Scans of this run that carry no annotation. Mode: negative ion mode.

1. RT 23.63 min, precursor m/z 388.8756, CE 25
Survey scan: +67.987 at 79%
strong (>30%): 174.956
medium (5-30%): 252.912 184.950 276.898 210.160 244.029

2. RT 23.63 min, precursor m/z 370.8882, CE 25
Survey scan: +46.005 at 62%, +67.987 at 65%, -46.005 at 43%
strong (>30%): 166.924 174.956
medium (5-30%): 234.913 248.000 217.918

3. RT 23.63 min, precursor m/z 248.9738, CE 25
strong (>30%): 248.974 112.985 180.913
medium (5-30%): 180.923
weak (<5%): 198.923 180.973 136.932 220.911 152.916 215.906

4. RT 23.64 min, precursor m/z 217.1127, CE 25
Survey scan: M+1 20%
strong (>30%): 175.065
medium (5-30%): 146.961 148.949 217.112 159.860 127.869 148.958 170.884 96.959 133.017 120.962 87.008 173.050
weak (<5%): 171.065

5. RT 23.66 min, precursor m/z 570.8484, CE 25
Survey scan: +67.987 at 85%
strong (>30%): 304.915 174.956 434.874
weak (<5%): 366.896 419.327 171.855

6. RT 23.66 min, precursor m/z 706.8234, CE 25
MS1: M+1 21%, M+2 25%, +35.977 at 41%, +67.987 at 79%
strong (>30%): 304.915 434.874
medium (5-30%): 112.985 174.956 502.867 181.040

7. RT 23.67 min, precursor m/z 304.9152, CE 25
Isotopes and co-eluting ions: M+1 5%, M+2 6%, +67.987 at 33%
strong (>30%): 174.956
medium (5-30%): 146.961
weak (<5%): 304.915 248.925 276.921

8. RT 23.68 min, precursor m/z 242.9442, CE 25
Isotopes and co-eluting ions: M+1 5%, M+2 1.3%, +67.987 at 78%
strong (>30%): 174.956
medium (5-30%): 146.961
weak (<5%): 148.956

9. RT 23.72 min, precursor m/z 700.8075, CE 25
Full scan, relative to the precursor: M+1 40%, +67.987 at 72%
strong (>30%): 304.915 434.878 112.985
medium (5-30%): 174.956 358.891 131.013 301.717

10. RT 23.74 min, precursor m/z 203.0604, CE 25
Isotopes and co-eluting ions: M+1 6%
strong (>30%): 161.013
medium (5-30%): 203.060 118.966 114.938
weak (<5%): 156.999 158.997 201.045 175.065 115.920 146.961 174.206 133.019

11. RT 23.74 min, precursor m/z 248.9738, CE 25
strong (>30%): 112.985 248.974 180.912
medium (5-30%): 180.924
weak (<5%): 180.972 198.924 220.912 214.133 154.974 214.111 136.932 136.909

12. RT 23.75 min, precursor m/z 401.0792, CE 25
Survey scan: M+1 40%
strong (>30%): 112.985 331.111 357.090 264.936 174.957
medium (5-30%): 313.099 248.906 264.875 332.864 196.887

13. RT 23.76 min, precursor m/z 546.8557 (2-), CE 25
strong (>30%): 342.892 274.904 410.881 215.030
medium (5-30%): 112.984 432.895 303.406 455.889 267.849

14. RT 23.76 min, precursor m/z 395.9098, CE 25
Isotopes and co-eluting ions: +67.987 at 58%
strong (>30%): 191.947
medium (5-30%): 213.789 301.942 83.926 174.956 259.935 109.090

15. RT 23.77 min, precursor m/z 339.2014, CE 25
strong (>30%): 339.202
medium (5-30%): 215.062 288.902 203.936 292.909 270.887 248.943 301.901 112.985 202.965 105.011 121.937 123.983

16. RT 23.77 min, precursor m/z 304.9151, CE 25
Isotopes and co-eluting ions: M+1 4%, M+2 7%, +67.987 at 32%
strong (>30%): 174.956
medium (5-30%): 146.961
weak (<5%): 304.915 276.920 248.924

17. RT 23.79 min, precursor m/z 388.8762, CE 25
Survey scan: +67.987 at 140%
strong (>30%): 174.956
medium (5-30%): 252.910 276.898 301.947 197.166 199.850

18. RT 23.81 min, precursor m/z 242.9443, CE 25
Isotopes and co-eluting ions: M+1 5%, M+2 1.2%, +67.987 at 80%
strong (>30%): 174.956
medium (5-30%): 146.961
weak (<5%): 148.956

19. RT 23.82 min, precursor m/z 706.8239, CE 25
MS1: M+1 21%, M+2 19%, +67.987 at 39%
strong (>30%): 304.916 434.872 112.985
medium (5-30%): 174.957 681.503 587.323 559.879 259.800 559.981 322.775 330.280 86.007

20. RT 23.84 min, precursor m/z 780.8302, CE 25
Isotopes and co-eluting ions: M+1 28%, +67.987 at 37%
strong (>30%): 304.915 213.864
medium (5-30%): 112.985 440.894 372.908 301.947 174.956 150.163

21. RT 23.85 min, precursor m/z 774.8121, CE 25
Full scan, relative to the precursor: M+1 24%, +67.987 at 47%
strong (>30%): 434.872 304.916 213.851
medium (5-30%): 112.985 419.253 502.869 174.957 102.956 213.830 683.786 84.868 191.838 201.151 208.187

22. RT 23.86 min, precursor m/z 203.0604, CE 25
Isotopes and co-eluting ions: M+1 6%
strong (>30%): 161.013
medium (5-30%): 203.060 118.966 114.938
weak (<5%): 158.997 156.999 201.045 175.065 146.961 115.920

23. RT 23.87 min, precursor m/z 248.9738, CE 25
strong (>30%): 112.985 248.974 180.912
medium (5-30%): 180.924
weak (<5%): 198.921 213.851 180.973 136.932 152.916 220.914

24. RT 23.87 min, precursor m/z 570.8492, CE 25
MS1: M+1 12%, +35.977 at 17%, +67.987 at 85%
strong (>30%): 304.915 434.875 174.956
medium (5-30%): 214.221 366.899
weak (<5%): 112.985 288.935 167.805

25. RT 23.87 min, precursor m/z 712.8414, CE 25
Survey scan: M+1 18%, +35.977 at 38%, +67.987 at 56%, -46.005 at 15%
strong (>30%): 304.915
medium (5-30%): 174.956 112.985 372.904 440.833 508.820 215.923 374.094 262.040 708.461 526.280 424.854 83.931 426.666

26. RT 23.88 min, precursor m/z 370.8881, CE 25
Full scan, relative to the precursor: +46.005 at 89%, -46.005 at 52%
strong (>30%): 166.924 174.956 234.913
medium (5-30%): 216.167 366.229 152.154 225.260

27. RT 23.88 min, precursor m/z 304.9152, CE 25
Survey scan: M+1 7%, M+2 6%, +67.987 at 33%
strong (>30%): 174.956
medium (5-30%): 146.961
weak (<5%): 304.915 248.925 276.919

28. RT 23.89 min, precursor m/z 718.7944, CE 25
strong (>30%): 242.944 112.985 174.956 446.851 310.932 304.916 378.862 714.896 267.235
medium (5-30%): 431.311 594.649 634.459

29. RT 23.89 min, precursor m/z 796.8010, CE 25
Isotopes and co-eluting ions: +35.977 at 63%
strong (>30%): 112.985 304.916 174.957 215.270 161.199 399.976

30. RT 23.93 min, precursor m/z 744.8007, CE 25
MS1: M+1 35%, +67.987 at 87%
strong (>30%): 404.866 112.985 472.850 540.838 174.957 217.922 519.758 282.979 82.083 85.075

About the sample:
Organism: Homo sapiens
Instrument: ABI Sciex 6600 TripleTOF
This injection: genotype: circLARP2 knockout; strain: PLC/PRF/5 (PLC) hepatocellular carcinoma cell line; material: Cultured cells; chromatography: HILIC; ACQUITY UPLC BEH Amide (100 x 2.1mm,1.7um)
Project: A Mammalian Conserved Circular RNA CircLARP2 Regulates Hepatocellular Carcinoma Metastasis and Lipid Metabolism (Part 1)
